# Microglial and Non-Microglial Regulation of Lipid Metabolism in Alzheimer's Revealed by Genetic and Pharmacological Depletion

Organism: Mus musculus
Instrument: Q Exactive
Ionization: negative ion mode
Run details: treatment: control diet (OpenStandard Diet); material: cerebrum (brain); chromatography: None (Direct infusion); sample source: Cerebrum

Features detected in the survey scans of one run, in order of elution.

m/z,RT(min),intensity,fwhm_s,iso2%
789.975,2.42,4.2e3,2,-
574.312,2.42,3.1e3,5,-
892.868,2.43,4.7e3,4,-
986.781,2.44,3.2e3,4,-
573.290,2.46,6.1e3,5,-
586.365,2.47,6.5e3,3,-
734.939,2.47,5.8e3,3,-
823.528,2.47,5.5e3,6,-
792.438,2.48,7.9e3,8,-
766.393,2.48,6.1e3,5,-
906.923,2.48,4.5e3,6,-
598.494,2.48,4.2e3,3,-
787.566,2.49,7.2e3,9,-
762.999,2.50,4.6e3,5,-
876.427,2.51,1.8e4,3,-
674.941,2.51,1.6e4,6,-
575.955,2.51,1.5e4,11,-
809.429,2.51,1.4e4,4,-
608.283,2.51,1.3e4,4,-
986.931,2.51,1.1e4,6,-
825.433,2.51,1.0e4,6,-
819.489,2.51,6.8e3,6,-
830.531,2.52,1.3e4,6,-
724.482,2.52,1.2e4,3,-
909.927,2.52,1.2e4,5,-
778.572,2.52,1.1e4,4,-
892.484,2.52,1.0e4,3,-
827.454,2.52,8.2e3,4,-
768.954,2.52,7.8e3,4,-
565.517,2.52,7.6e3,5,-
925.425,2.52,6.9e3,9,-
593.285,2.52,6.9e3,3,-
958.420,2.52,6.7e3,4,-
723.514,2.52,5.3e3,10,-
660.551,2.53,2.2e4,3,-
816.529,2.53,2.2e4,4,-
726.541,2.53,2.2e4,3,-
769.531,2.53,2.1e4,4,-
983.810,2.53,2.1e4,3,-
822.576,2.53,2.1e4,4,-
786.562,2.53,2.1e4,3,-
863.562,2.53,2.1e4,4,-
802.557,2.53,2.1e4,3,-
770.525,2.53,2.0e4,3,-
773.530,2.53,2.0e4,3,-
720.515,2.53,1.9e4,3,-
764.521,2.53,1.9e4,5,-
560.959,2.53,1.9e4,5,-
904.615,2.53,1.8e4,3,-
844.559,2.53,1.8e4,3,-
778.557,2.53,1.8e4,4,-
761.491,2.53,1.7e4,6,-
643.552,2.53,1.7e4,3,-
800.930,2.53,1.7e4,4,-
862.605,2.53,1.7e4,3,-
892.530,2.53,1.7e4,3,-
800.541,2.53,1.7e4,3,-
806.543,2.53,1.6e4,3,-
879.498,2.53,1.6e4,4,-
681.471,2.53,1.6e4,6,-
760.484,2.53,1.6e4,5,-
857.465,2.53,1.6e4,4,-
840.562,2.53,1.6e4,4,-
720.469,2.53,1.5e4,3,-
700.525,2.53,1.5e4,4,-
742.441,2.53,1.5e4,5,-
776.558,2.53,1.4e4,4,-
812.539,2.53,1.4e4,5,-
982.840,2.53,1.3e4,4,-
661.544,2.53,1.3e4,4,-
813.546,2.53,1.3e4,4,-
817.577,2.53,1.3e4,4,-
809.875,2.53,1.2e4,5,-
623.295,2.53,1.2e4,4,-
699.493,2.53,1.2e4,4,-
650.940,2.53,1.2e4,4,-
775.436,2.53,1.2e4,4,-
820.561,2.53,1.2e4,10,-
933.920,2.53,1.2e4,4,-
836.575,2.53,1.1e4,3,-
590.675,2.53,1.1e4,4,-
854.494,2.53,1.1e4,3,-
736.390,2.53,1.1e4,5,-
892.426,2.53,1.1e4,6,-
785.550,2.53,1.1e4,3,-
822.525,2.53,1.0e4,4,-
942.866,2.53,1.0e4,4,-
575.442,2.53,9.7e3,6,-
802.513,2.53,9.6e3,7,-
670.956,2.53,9.5e3,7,-
593.950,2.53,9.5e3,3,-
552.270,2.53,9.4e3,4,-
859.872,2.53,9.3e3,6,-
585.470,2.53,9.1e3,4,-
729.561,2.53,8.8e3,3,-
615.336,2.53,8.4e3,3,-
551.953,2.53,8.2e3,3,-
581.512,2.53,8.0e3,7,-
875.429,2.53,7.7e3,16,-
573.289,2.53,7.7e3,6,-
727.505,2.53,7.7e3,4,-
580.646,2.53,7.5e3,9,-
678.905,2.53,7.3e3,6,-
658.443,2.53,7.3e3,3,-
723.978,2.53,7.1e3,7,-
602.325,2.53,7.0e3,7,-
959.865,2.53,6.9e3,15,-
911.557,2.53,6.9e3,4,-
586.329,2.53,6.9e3,5,-
868.948,2.54,1.6e4,4,-
694.953,2.54,9.0e3,7,-
876.873,2.54,8.7e3,8,-
600.944,2.54,8.1e3,4,-
853.575,2.54,6.9e3,3,-
794.566,2.54,6.7e3,5,-
919.835,2.58,4.5e3,5,-
617.352,2.60,5.7e3,12,-
708.944,2.61,2.3e4,3,-
940.826,2.61,2.3e4,3,-
807.930,2.61,2.3e4,3,-
587.305,2.61,2.3e4,3,-
814.558,2.61,2.3e4,2,-
747.476,2.61,2.3e4,3,-
983.809,2.61,2.3e4,4,-
957.920,2.61,2.2e4,3,-
868.947,2.61,2.2e4,3,-
767.935,2.61,2.2e4,3,-
907.924,2.61,2.2e4,3,-
700.937,2.61,2.2e4,3,-
909.423,2.61,2.2e4,2,-
586.862,2.61,2.2e4,3,-
910.935,2.61,2.2e4,3,-
976.420,2.61,2.2e4,3,-
626.443,2.61,2.2e4,3,-
674.941,2.61,2.2e4,3,-
739.379,2.61,2.1e4,3,-
708.934,2.61,2.1e4,3,-
683.470,2.61,2.1e4,3,-
780.948,2.61,2.1e4,3,-
942.420,2.61,2.1e4,3,-
926.423,2.61,2.1e4,2,-
904.945,2.61,2.1e4,4,-
797.528,2.61,2.1e4,3,-
613.393,2.61,2.1e4,2,-
886.603,2.61,2.1e4,3,-
846.526,2.61,2.1e4,2,-
948.859,2.61,2.0e4,3,-
996.971,2.61,2.0e4,3,-
843.431,2.61,2.0e4,3,-
844.560,2.61,2.0e4,3,-
844.639,2.61,2.0e4,3,-
806.543,2.61,2.0e4,3,-
959.419,2.61,2.0e4,3,-
892.530,2.61,2.0e4,3,-
594.960,2.61,2.0e4,2,-
852.572,2.61,2.0e4,3,-
719.397,2.61,2.0e4,3,-
722.510,2.61,2.0e4,3,-
557.331,2.61,2.0e4,4,-
599.377,2.61,2.0e4,3,-
872.838,2.61,2.0e4,3,-
805.576,2.61,1.9e4,3,-
743.456,2.61,1.9e4,3,-
742.536,2.61,1.9e4,3,-
796.510,2.61,1.9e4,3,-
765.564,2.61,1.9e4,3,-
817.931,2.61,1.9e4,3,-
758.530,2.61,1.9e4,3,-
592.450,2.61,1.8e4,5,-
770.949,2.61,1.8e4,3,-
630.958,2.61,1.8e4,2,-
641.424,2.61,1.8e4,3,-
740.939,2.61,1.8e4,4,-
850.926,2.61,1.8e4,3,-
685.486,2.61,1.8e4,3,-
576.446,2.61,1.8e4,4,-
971.940,2.61,1.8e4,3,-
710.372,2.61,1.8e4,3,-
943.800,2.61,1.8e4,3,-
821.854,2.61,1.7e4,4,-
922.917,2.61,1.7e4,3,-
627.408,2.61,1.7e4,3,-
992.417,2.61,1.7e4,3,-
640.946,2.61,1.7e4,4,-
574.955,2.61,1.7e4,4,-
774.526,2.61,1.7e4,3,-
976.781,2.61,1.6e4,4,-
862.650,2.61,1.6e4,3,-
586.494,2.61,1.6e4,4,-
567.533,2.61,1.6e4,4,-
936.839,2.61,1.6e4,3,-
726.499,2.61,1.6e4,3,-
650.400,2.61,1.6e4,3,-
559.455,2.61,1.6e4,3,-
728.557,2.61,1.6e4,3,-
566.951,2.61,1.5e4,3,-
896.978,2.61,1.5e4,3,-
723.494,2.61,1.5e4,3,-
776.556,2.61,1.5e4,3,-
861.546,2.61,1.5e4,3,-
